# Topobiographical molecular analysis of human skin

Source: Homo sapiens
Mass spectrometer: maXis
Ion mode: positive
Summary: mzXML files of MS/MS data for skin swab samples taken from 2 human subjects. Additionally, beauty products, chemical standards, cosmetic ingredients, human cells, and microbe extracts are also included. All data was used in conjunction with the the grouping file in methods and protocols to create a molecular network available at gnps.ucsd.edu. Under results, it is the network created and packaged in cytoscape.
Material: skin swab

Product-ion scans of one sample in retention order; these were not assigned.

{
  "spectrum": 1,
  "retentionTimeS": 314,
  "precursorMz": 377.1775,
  "m_z": [255.159, 201.110, 195.100, 191.177, 183.100, 178.093, 177.090, 153.127, 151.095, 137.095, 129.054, 123.042, 111.042, 106.035, 105.032],
  "RelativeIntensity": [65, 93, 32, 36, 78, 79, 1000, 24, 23, 33, 22, 28, 103, 25, 420]
}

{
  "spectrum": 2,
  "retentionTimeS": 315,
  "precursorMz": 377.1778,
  "m_z": [255.156, 201.111, 195.100, 192.177, 191.177, 183.097, 178.092, 177.090, 165.088, 153.124, 137.091, 129.054, 123.043, 112.048, 111.042, 107.084, 106.035, 105.032],
  "RelativeIntensity": [68, 68, 34, 26, 66, 122, 132, 1000, 23, 23, 39, 41, 31, 26, 82, 26, 27, 412]
}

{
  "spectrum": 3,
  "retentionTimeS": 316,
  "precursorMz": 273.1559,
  "m_z": [221.034, 203.113, 202.115, 201.110, 183.100, 165.089, 155.109, 147.063, 138.096, 137.094, 131.013, 129.053, 119.082, 112.048, 111.043, 105.031, 103.027, 101.058],
  "RelativeIntensity": [52, 84, 56, 720, 415, 102, 52, 142, 54, 122, 54, 1000, 54, 97, 881, 52, 50, 165]
}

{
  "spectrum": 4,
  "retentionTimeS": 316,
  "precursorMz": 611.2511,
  "m_z": [433.154, 415.680, 415.181, 414.680, 414.178, 403.142, 379.104, 363.108, 361.094, 345.099, 343.082, 275.077, 257.068, 226.085, 178.093, 177.089, 123.042, 105.032],
  "RelativeIntensity": [36, 32, 118, 403, 1000, 45, 146, 36, 68, 50, 42, 79, 73, 32, 36, 172, 26, 80]
}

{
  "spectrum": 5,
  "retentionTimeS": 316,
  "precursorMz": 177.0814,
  "m_z": [163.129, 159.953, 159.071, 141.002, 138.020, 137.055, 124.046, 123.041, 107.086, 106.035, 105.032, 104.055, 101.944],
  "RelativeIntensity": [37, 39, 39, 41, 43, 35, 52, 211, 56, 175, 1000, 41, 39]
}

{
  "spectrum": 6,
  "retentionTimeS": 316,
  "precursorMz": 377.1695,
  "m_z": [357.221, 328.659, 283.132, 279.129, 235.087, 226.093, 221.090, 192.182, 191.177, 177.090, 169.115, 165.128, 157.122, 151.092, 136.121, 135.115, 117.069, 111.041],
  "RelativeIntensity": [263, 223, 169, 169, 169, 176, 176, 513, 480, 1000, 230, 182, 290, 169, 162, 392, 311, 182]
}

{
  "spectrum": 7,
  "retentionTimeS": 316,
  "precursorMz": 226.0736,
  "m_z": [224.059, 218.085, 217.075, 209.146, 207.134, 201.056, 195.029, 186.957, 185.005, 184.962, 179.991, 167.140, 163.114, 150.985, 149.061, 127.110, 106.037, 105.034],
  "RelativeIntensity": [293, 307, 507, 293, 333, 307, 373, 760, 320, 293, 373, 293, 307, 600, 347, 360, 320, 1000]
}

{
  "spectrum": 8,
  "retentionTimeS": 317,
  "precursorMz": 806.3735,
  "m_z": [418.190, 417.187, 413.235, 412.232, 396.207, 395.204, 378.194, 377.195, 273.168, 202.115, 201.111, 183.101, 178.092, 177.089, 129.054, 123.042, 111.043, 105.032],
  "RelativeIntensity": [63, 1000, 60, 144, 122, 427, 27, 41, 94, 21, 30, 25, 63, 410, 35, 21, 47, 80]
}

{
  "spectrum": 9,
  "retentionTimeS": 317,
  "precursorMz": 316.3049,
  "m_z": [257.081, 255.230, 226.083, 225.151, 196.077, 177.088, 150.061, 149.058, 106.085, 105.032],
  "RelativeIntensity": [68, 435, 121, 54, 52, 190, 69, 1000, 223, 286]
}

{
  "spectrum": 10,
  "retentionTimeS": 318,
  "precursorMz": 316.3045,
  "m_z": [301.218, 279.226, 279.189, 257.064, 256.231, 255.229, 240.794, 226.087, 197.008, 178.092, 177.091, 157.017, 150.062, 149.058, 139.022, 106.107, 106.083, 105.031],
  "RelativeIntensity": [47, 59, 40, 50, 47, 84, 39, 66, 35, 43, 226, 35, 138, 1000, 45, 38, 142, 266]
}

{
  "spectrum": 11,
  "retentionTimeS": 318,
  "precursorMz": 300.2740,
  "m_z": [298.223, 285.284, 285.203, 284.285, 283.282, 282.278, 281.207, 265.260, 264.266, 259.097, 257.246, 253.270, 252.267, 184.208, 174.037, 106.038, 104.079],
  "RelativeIntensity": [20, 33, 25, 41, 248, 1000, 22, 33, 100, 20, 108, 56, 233, 21, 25, 22, 24]
}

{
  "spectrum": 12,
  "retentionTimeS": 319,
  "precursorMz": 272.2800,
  "m_z": [270.314, 257.246, 255.202, 252.208, 239.202, 235.166, 233.073, 229.213, 201.127, 183.103, 181.057, 163.142, 141.083, 139.130, 125.132, 114.962, 109.102, 105.031],
  "RelativeIntensity": [1000, 421, 263, 342, 290, 316, 263, 303, 276, 250, 276, 276, 303, 290, 303, 316, 250, 276]
}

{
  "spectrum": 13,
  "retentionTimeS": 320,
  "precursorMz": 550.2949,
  "m_z": [533.295, 516.283, 515.284, 474.275, 473.272, 443.225, 403.229, 402.219, 401.217, 316.184, 315.178, 275.173, 274.173, 273.167, 201.110, 115.074, 111.043, 101.057],
  "RelativeIntensity": [323, 88, 216, 76, 228, 81, 102, 123, 702, 112, 1000, 81, 142, 407, 111, 584, 157, 87]
}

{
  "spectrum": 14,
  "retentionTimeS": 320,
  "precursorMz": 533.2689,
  "m_z": [531.285, 516.290, 515.285, 474.277, 473.276, 402.215, 401.216, 339.258, 337.104, 316.185, 315.179, 274.172, 273.169, 201.110, 129.054, 115.074, 111.043, 101.057],
  "RelativeIntensity": [90, 130, 263, 115, 210, 174, 698, 79, 205, 435, 1000, 100, 466, 194, 79, 512, 192, 118]
}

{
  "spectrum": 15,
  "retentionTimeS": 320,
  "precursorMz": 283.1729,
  "m_z": [250.097, 243.231, 239.236, 236.238, 229.114, 225.153, 219.061, 209.156, 186.143, 185.013, 181.121, 149.134, 117.086, 115.073, 113.058, 111.115, 109.104, 104.077],
  "RelativeIntensity": [600, 667, 556, 600, 511, 489, 533, 489, 556, 489, 511, 511, 556, 1000, 489, 489, 533, 489]
}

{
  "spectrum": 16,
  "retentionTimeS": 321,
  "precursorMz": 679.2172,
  "m_z": [538.335, 413.245, 372.087, 367.221, 367.138, 366.137, 365.134, 362.324, 344.151, 343.220, 338.106, 337.103, 316.121, 193.124, 163.076, 149.061, 106.035, 105.033],
  "RelativeIntensity": [27, 24, 26, 29, 49, 278, 1000, 68, 35, 25, 150, 492, 24, 25, 90, 33, 27, 59]
}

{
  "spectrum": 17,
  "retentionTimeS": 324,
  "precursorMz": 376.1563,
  "m_z": [337.095, 150.062, 149.058, 106.035, 105.032],
  "RelativeIntensity": [37, 155, 1000, 45, 191]
}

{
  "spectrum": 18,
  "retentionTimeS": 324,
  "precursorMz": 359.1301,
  "m_z": [319.177, 314.665, 308.052, 274.089, 267.052, 253.068, 225.117, 208.059, 164.077, 163.074, 150.060, 149.058, 129.057, 118.045, 109.062, 107.035, 106.036, 105.032],
  "RelativeIntensity": [29, 23, 23, 28, 25, 25, 24, 31, 82, 1000, 35, 662, 23, 24, 26, 26, 46, 457]
}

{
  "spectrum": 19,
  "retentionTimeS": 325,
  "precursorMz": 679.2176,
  "m_z": [677.467, 496.178, 367.138, 366.137, 365.133, 338.106, 337.102, 332.002, 323.300, 317.138, 277.129, 227.147, 224.032, 193.054, 163.080, 157.094, 124.116, 121.065],
  "RelativeIntensity": [32, 32, 84, 228, 1000, 88, 462, 26, 31, 30, 32, 32, 25, 27, 29, 27, 30, 32]
}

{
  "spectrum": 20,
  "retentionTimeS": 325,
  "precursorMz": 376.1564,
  "m_z": [355.153, 353.091, 337.104, 335.660, 275.090, 270.975, 267.148, 210.899, 198.095, 183.090, 173.013, 150.062, 149.058, 149.023, 133.106, 106.033, 105.032, 104.967],
  "RelativeIntensity": [143, 83, 216, 86, 83, 73, 73, 73, 108, 83, 79, 181, 1000, 89, 95, 76, 171, 73]
}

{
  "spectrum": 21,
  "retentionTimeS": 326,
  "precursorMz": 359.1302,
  "m_z": [357.205, 321.105, 316.052, 244.081, 235.205, 218.064, 205.013, 183.125, 181.083, 177.087, 167.101, 166.126, 164.078, 163.074, 149.057, 106.035, 105.032, 91.903],
  "RelativeIntensity": [31, 31, 32, 32, 32, 31, 52, 31, 36, 29, 29, 33, 64, 1000, 126, 35, 459, 32]
}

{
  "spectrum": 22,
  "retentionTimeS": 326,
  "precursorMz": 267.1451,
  "m_z": [249.183, 230.066, 196.105, 151.063, 150.061, 149.058, 106.034, 105.032],
  "RelativeIntensity": [26, 21, 23, 35, 96, 1000, 32, 321]
}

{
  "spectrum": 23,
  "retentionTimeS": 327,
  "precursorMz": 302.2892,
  "m_z": [295.211, 295.133, 286.298, 286.255, 285.295, 284.291, 266.282, 264.145, 254.285, 247.116, 240.269, 227.135, 199.090, 199.051, 183.117, 173.154, 164.105, 113.055],
  "RelativeIntensity": [51, 57, 71, 45, 337, 1000, 98, 49, 219, 45, 73, 43, 55, 51, 47, 51, 57, 43]
}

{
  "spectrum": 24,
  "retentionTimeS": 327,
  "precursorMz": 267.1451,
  "m_z": [265.138, 226.246, 225.027, 223.108, 209.187, 207.171, 187.107, 174.115, 173.118, 171.135, 159.116, 155.057, 150.059, 149.058, 145.099, 109.031, 105.031, 101.057],
  "RelativeIntensity": [100, 38, 42, 44, 46, 38, 42, 38, 42, 44, 38, 44, 78, 1000, 44, 38, 290, 38]
}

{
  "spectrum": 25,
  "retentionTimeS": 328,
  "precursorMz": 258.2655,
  "m_z": [240.266, 239.148, 225.120, 215.024, 205.124, 201.185, 201.008, 183.106, 178.152, 168.085, 163.079, 143.104, 126.097, 125.094, 123.114, 117.090, 107.039, 105.031],
  "RelativeIntensity": [1000, 512, 683, 634, 561, 610, 634, 634, 732, 561, 537, 634, 512, 512, 561, 610, 488, 829]
}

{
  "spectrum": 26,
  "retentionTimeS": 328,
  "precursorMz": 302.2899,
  "m_z": [300.209, 287.299, 285.303, 284.293, 274.079, 268.291, 266.283, 254.283, 251.066, 237.185, 231.149, 193.195, 157.119, 148.986, 125.099, 123.121, 113.054, 91.055],
  "RelativeIntensity": [56, 56, 85, 1000, 62, 59, 120, 59, 62, 64, 59, 59, 69, 59, 62, 59, 120, 67]
}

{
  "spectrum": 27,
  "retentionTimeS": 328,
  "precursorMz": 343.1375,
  "m_z": [327.212, 298.194, 298.046, 288.031, 286.198, 282.277, 281.252, 281.175, 269.233, 228.130, 208.053, 199.135, 164.076, 163.074, 143.104, 128.078, 106.033, 105.032],
  "RelativeIntensity": [50, 52, 45, 43, 46, 93, 40, 40, 41, 40, 46, 40, 139, 1000, 40, 41, 69, 317]
}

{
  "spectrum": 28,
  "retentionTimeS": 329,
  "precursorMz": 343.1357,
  "m_z": [328.176, 323.314, 283.277, 282.274, 274.169, 273.166, 249.221, 228.135, 227.075, 201.111, 183.103, 164.076, 163.074, 129.052, 128.082, 111.044, 105.032, 101.057],
  "RelativeIntensity": [57, 55, 82, 76, 113, 312, 51, 268, 55, 213, 53, 234, 1000, 68, 238, 123, 395, 111]
}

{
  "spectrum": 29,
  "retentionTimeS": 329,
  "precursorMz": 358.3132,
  "m_z": [340.322, 323.309, 322.315, 274.173, 273.167, 261.100, 259.101, 258.118, 257.263, 257.145, 248.126, 243.085, 201.112, 164.074, 163.074, 153.135, 106.035, 105.032],
  "RelativeIntensity": [53, 58, 133, 47, 103, 124, 82, 40, 42, 51, 87, 85, 106, 82, 1000, 43, 68, 277]
}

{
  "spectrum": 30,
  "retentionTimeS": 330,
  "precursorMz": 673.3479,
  "m_z": [602.323, 601.318, 401.216, 299.164, 295.230, 274.167, 273.167, 255.155, 202.114, 201.109, 183.099, 163.076, 137.093, 129.054, 121.063, 111.042, 109.099, 101.058],
  "RelativeIntensity": [117, 385, 132, 112, 90, 163, 1000, 173, 100, 422, 93, 185, 115, 344, 102, 744, 85, 376]
}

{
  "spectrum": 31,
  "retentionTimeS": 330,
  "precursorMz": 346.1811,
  "m_z": [344.334, 311.215, 274.176, 273.170, 269.119, 237.140, 228.134, 202.114, 201.110, 173.092, 164.076, 163.076, 129.055, 128.082, 111.044, 106.036, 105.031, 101.059],
  "RelativeIntensity": [135, 80, 128, 324, 59, 185, 621, 128, 1000, 105, 137, 88, 179, 173, 236, 99, 82, 183]
}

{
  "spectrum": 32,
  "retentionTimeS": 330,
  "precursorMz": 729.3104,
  "m_z": [690.152, 679.445, 675.392, 662.349, 635.217, 461.275, 410.208, 371.251, 370.198, 351.196, 350.715, 337.103, 265.135, 263.167, 262.980, 186.145, 146.105, 125.090],
  "RelativeIntensity": [675, 875, 625, 575, 625, 575, 625, 675, 825, 775, 650, 1000, 625, 675, 625, 600, 650, 575]
}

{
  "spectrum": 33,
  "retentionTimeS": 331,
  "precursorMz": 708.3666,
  "m_z": [691.389, 674.379, 673.376, 602.324, 601.321, 474.280, 473.273, 402.218, 401.214, 366.135, 365.135, 291.176, 274.171, 273.168, 201.110, 129.053, 111.043, 101.058],
  "RelativeIntensity": [437, 367, 900, 168, 505, 112, 406, 198, 699, 117, 394, 86, 110, 1000, 583, 197, 449, 198]
}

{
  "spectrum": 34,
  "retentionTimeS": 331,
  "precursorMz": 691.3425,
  "m_z": [674.379, 673.374, 602.319, 601.319, 475.273, 474.276, 473.270, 402.219, 401.217, 292.185, 274.171, 273.168, 202.112, 201.110, 137.094, 129.051, 111.044, 101.058],
  "RelativeIntensity": [214, 748, 381, 1000, 153, 164, 623, 142, 772, 142, 331, 933, 199, 843, 149, 384, 651, 295]
}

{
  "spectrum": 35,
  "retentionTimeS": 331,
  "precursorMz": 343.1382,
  "m_z": [341.221, 326.306, 319.156, 309.200, 303.016, 295.140, 291.196, 290.147, 282.280, 209.121, 201.114, 183.173, 165.128, 164.077, 163.073, 113.057, 105.033, 98.973],
  "RelativeIntensity": [44, 42, 44, 46, 40, 40, 116, 49, 42, 39, 46, 40, 40, 56, 1000, 39, 453, 44]
}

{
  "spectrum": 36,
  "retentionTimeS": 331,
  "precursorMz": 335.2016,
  "m_z": [332.071, 314.044, 264.078, 254.014, 235.242, 215.007, 199.133, 177.089, 151.986, 150.062, 149.057, 127.988, 117.000, 115.009, 107.035, 105.031, 98.101, 74.944],
  "RelativeIntensity": [202, 202, 219, 184, 202, 184, 439, 403, 193, 1000, 825, 202, 184, 211, 193, 491, 211, 184]
}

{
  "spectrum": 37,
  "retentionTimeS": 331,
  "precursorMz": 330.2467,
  "m_z": [295.229, 294.242, 292.198, 280.236, 277.219, 275.196, 265.012, 211.127, 190.102, 175.148, 150.063, 149.058, 147.121, 121.103, 121.030, 113.096, 106.047, 105.031],
  "RelativeIntensity": [55, 29, 29, 48, 45, 52, 30, 35, 32, 51, 69, 1000, 49, 40, 30, 32, 115, 183]
}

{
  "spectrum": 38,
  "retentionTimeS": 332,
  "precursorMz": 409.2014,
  "m_z": [391.212, 347.104, 337.202, 274.168, 273.168, 217.081, 215.130, 201.110, 194.951, 192.106, 191.104, 178.094, 177.089, 163.147, 145.126, 129.053, 119.047, 105.034],
  "RelativeIntensity": [123, 126, 94, 148, 372, 202, 90, 336, 94, 220, 1000, 166, 704, 94, 94, 141, 437, 314]
}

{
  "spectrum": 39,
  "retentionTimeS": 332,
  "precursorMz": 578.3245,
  "m_z": [576.313, 472.259, 471.256, 413.691, 402.212, 401.215, 385.131, 365.131, 343.206, 338.104, 337.105, 288.095, 273.169, 267.156, 262.109, 261.108, 174.170, 143.104],
  "RelativeIntensity": [109, 326, 1000, 87, 251, 463, 84, 168, 87, 112, 202, 84, 189, 90, 118, 118, 87, 289]
}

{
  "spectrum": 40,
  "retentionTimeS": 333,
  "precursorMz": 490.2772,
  "m_z": [473.274, 456.266, 455.259, 402.218, 401.215, 383.215, 273.169, 256.158, 255.156, 237.147, 202.121, 201.113, 183.102, 165.091, 137.092, 119.087, 112.047, 111.042],
  "RelativeIntensity": [403, 159, 162, 206, 676, 156, 692, 149, 1000, 162, 165, 171, 175, 213, 124, 117, 117, 229]
}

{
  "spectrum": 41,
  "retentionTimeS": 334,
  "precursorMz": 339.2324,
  "m_z": [337.240, 337.104, 332.075, 323.117, 291.171, 280.303, 250.239, 224.086, 219.146, 212.088, 210.992, 197.036, 165.164, 163.072, 153.128, 133.101, 123.117, 111.959],
  "RelativeIntensity": [68, 1000, 37, 52, 35, 34, 32, 40, 34, 40, 32, 32, 34, 104, 37, 32, 34, 41]
}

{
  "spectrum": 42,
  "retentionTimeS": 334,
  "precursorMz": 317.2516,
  "m_z": [298.119, 297.294, 297.056, 281.240, 279.231, 263.236, 255.293, 227.022, 199.132, 178.094, 177.091, 155.142, 150.062, 149.058, 141.124, 128.067, 106.035, 105.031],
  "RelativeIntensity": [79, 144, 102, 89, 82, 220, 82, 85, 157, 79, 223, 131, 285, 1000, 171, 89, 177, 387]
}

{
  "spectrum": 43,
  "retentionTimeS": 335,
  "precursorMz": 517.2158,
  "m_z": [503.307, 428.101, 345.135, 329.221, 321.101, 259.145, 251.114, 211.093, 207.068, 191.139, 172.115, 163.074, 155.102, 143.013, 135.044, 135.024, 105.031, 91.051],
  "RelativeIntensity": [377, 394, 377, 394, 639, 410, 394, 426, 410, 361, 361, 475, 377, 1000, 443, 410, 377, 377]
}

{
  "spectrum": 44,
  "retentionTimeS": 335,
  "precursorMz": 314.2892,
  "m_z": [299.169, 297.294, 296.290, 295.191, 294.212, 225.227, 221.183, 183.095, 177.089, 161.084, 151.064, 150.061, 149.059, 139.077, 123.077, 109.097, 106.037, 105.032],
  "RelativeIntensity": [58, 111, 488, 56, 160, 67, 53, 53, 127, 65, 62, 143, 1000, 51, 56, 56, 122, 352]
}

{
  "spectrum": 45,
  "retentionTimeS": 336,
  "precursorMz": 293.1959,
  "m_z": [291.193, 275.201, 275.157, 273.106, 247.205, 177.127, 175.119, 172.083, 161.095, 159.113, 152.112, 151.110, 139.073, 139.033, 121.072, 119.087, 110.076, 109.062],
  "RelativeIntensity": [182, 255, 141, 141, 162, 130, 151, 146, 130, 208, 177, 1000, 125, 141, 141, 130, 141, 130]
}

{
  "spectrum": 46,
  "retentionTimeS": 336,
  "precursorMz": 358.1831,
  "m_z": [343.198, 303.183, 281.152, 276.207, 254.249, 221.046, 211.020, 192.116, 191.106, 179.040, 164.078, 163.074, 159.114, 135.079, 133.014, 109.099, 107.049, 105.032],
  "RelativeIntensity": [29, 27, 40, 27, 28, 27, 32, 29, 154, 32, 75, 1000, 41, 36, 26, 28, 27, 401]
}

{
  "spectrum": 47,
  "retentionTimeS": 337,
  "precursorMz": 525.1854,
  "m_z": [523.362, 505.354, 492.373, 465.109, 377.195, 365.132, 337.104, 333.206, 306.209, 303.027, 257.075, 253.090, 239.122, 197.011, 181.115, 153.029, 143.107, 121.065],
  "RelativeIntensity": [558, 628, 698, 791, 744, 1000, 720, 698, 581, 698, 604, 558, 930, 535, 511, 581, 511, 604]
}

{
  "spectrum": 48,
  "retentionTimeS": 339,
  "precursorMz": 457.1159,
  "m_z": [434.083, 414.100, 353.136, 350.172, 283.282, 283.149, 281.052, 261.109, 257.139, 227.126, 205.119, 178.094, 177.090, 149.020, 145.069, 115.085, 105.032, 99.047],
  "RelativeIntensity": [74, 77, 74, 74, 68, 68, 104, 89, 65, 68, 68, 157, 1000, 86, 74, 65, 427, 68]
}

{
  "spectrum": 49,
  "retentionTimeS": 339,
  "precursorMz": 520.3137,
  "m_z": [517.795, 507.518, 503.222, 337.126, 280.138, 265.103, 242.045, 217.147, 203.161, 201.118, 184.072, 173.078, 163.073, 124.997, 117.088, 105.109, 105.031, 104.104],
  "RelativeIntensity": [274, 330, 311, 264, 236, 236, 245, 274, 236, 311, 1000, 264, 660, 302, 406, 236, 557, 377]
}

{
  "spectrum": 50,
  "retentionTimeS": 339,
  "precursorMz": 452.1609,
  "m_z": [450.251, 434.875, 409.203, 322.915, 322.018, 320.918, 312.078, 293.002, 261.108, 179.101, 178.094, 177.089, 164.014, 141.116, 111.075, 105.032, 98.983, 78.048],
  "RelativeIntensity": [67, 69, 67, 80, 61, 69, 64, 64, 77, 77, 128, 1000, 61, 69, 75, 288, 112, 136]
}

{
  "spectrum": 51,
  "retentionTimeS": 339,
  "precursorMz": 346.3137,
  "m_z": [335.176, 331.318, 329.323, 329.255, 328.318, 311.222, 310.302, 309.200, 292.287, 285.180, 279.272, 251.142, 164.076, 163.074, 149.057, 123.114, 106.038, 105.033],
  "RelativeIntensity": [216, 150, 268, 170, 1000, 196, 359, 150, 150, 150, 150, 157, 346, 555, 229, 163, 248, 268]
}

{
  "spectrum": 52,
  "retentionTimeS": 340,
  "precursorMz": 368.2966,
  "m_z": [366.137, 365.136, 347.870, 331.101, 308.262, 307.263, 286.286, 283.094, 274.083, 262.149, 250.082, 241.195, 227.141, 223.095, 134.067, 133.106, 123.048, 95.086],
  "RelativeIntensity": [1000, 71, 65, 87, 79, 147, 65, 87, 103, 84, 76, 65, 68, 62, 65, 62, 76, 125]
}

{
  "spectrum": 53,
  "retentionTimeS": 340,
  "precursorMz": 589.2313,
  "m_z": [587.339, 448.853, 410.321, 379.096, 375.223, 367.206, 339.115, 337.106, 279.121, 227.127, 204.149, 197.017, 187.080, 150.066, 149.057, 125.097, 123.046, 105.032],
  "RelativeIntensity": [484, 375, 891, 391, 375, 359, 375, 547, 359, 391, 422, 453, 391, 594, 922, 594, 375, 1000]
}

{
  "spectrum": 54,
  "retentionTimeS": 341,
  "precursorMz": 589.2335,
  "m_z": [586.324, 432.274, 411.208, 370.719, 366.132, 365.137, 352.158, 351.117, 337.104, 319.217, 309.198, 173.078, 167.140, 163.104, 155.067, 121.067, 97.100, 95.047],
  "RelativeIntensity": [886, 343, 372, 357, 343, 514, 414, 1000, 786, 329, 343, 329, 343, 329, 343, 343, 372, 586]
}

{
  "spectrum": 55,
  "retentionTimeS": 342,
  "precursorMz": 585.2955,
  "m_z": [583.284, 549.324, 523.253, 506.242, 505.243, 445.250, 401.207, 395.206, 378.193, 377.196, 349.158, 347.224, 272.220, 201.109, 177.090, 123.044, 106.035, 105.032],
  "RelativeIntensity": [250, 267, 276, 267, 276, 233, 474, 241, 448, 742, 595, 354, 492, 630, 1000, 216, 380, 474]
}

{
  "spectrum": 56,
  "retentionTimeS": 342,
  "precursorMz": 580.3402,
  "m_z": [578.170, 577.168, 545.331, 445.240, 402.220, 401.214, 395.197, 377.196, 345.223, 273.168, 207.139, 201.110, 177.088, 123.043, 111.043, 106.034, 105.032, 101.059],
  "RelativeIntensity": [412, 336, 235, 311, 265, 1000, 168, 311, 466, 718, 147, 386, 471, 181, 227, 156, 315, 181]
}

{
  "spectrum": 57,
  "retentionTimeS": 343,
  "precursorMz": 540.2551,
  "m_z": [523.252, 505.241, 402.217, 401.215, 396.204, 395.203, 379.199, 378.198, 377.194, 272.219, 202.114, 201.111, 178.093, 177.089, 123.042, 111.043, 105.032, 101.057],
  "RelativeIntensity": [96, 81, 42, 149, 29, 59, 30, 99, 583, 62, 52, 509, 120, 1000, 36, 68, 218, 30]
}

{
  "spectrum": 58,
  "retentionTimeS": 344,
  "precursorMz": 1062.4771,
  "m_z": [721.339, 546.244, 545.234, 541.290, 540.277, 524.253, 523.250, 405.146, 402.213, 399.352, 377.195, 296.290, 263.096, 201.111, 183.098, 178.088, 177.090, 145.061],
  "RelativeIntensity": [36, 102, 1000, 38, 471, 82, 111, 35, 41, 35, 118, 50, 39, 141, 38, 50, 141, 36]
}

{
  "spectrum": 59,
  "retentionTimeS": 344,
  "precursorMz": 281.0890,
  "m_z": [279.155, 267.045, 261.129, 261.107, 239.112, 226.083, 225.179, 205.155, 199.059, 171.122, 159.026, 151.139, 149.020, 147.031, 141.091, 129.025, 125.094, 92.053],
  "RelativeIntensity": [521, 521, 521, 542, 500, 521, 667, 687, 542, 563, 479, 521, 687, 1000, 563, 500, 479, 479]
}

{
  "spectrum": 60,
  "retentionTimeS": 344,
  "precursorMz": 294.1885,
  "m_z": [285.190, 274.066, 262.136, 257.196, 255.016, 251.205, 241.161, 223.164, 219.211, 219.137, 199.098, 165.123, 153.125, 153.030, 121.093, 105.037, 98.981, 95.049],
  "RelativeIntensity": [467, 511, 467, 533, 555, 467, 755, 533, 489, 467, 666, 467, 489, 1000, 444, 755, 578, 489]
}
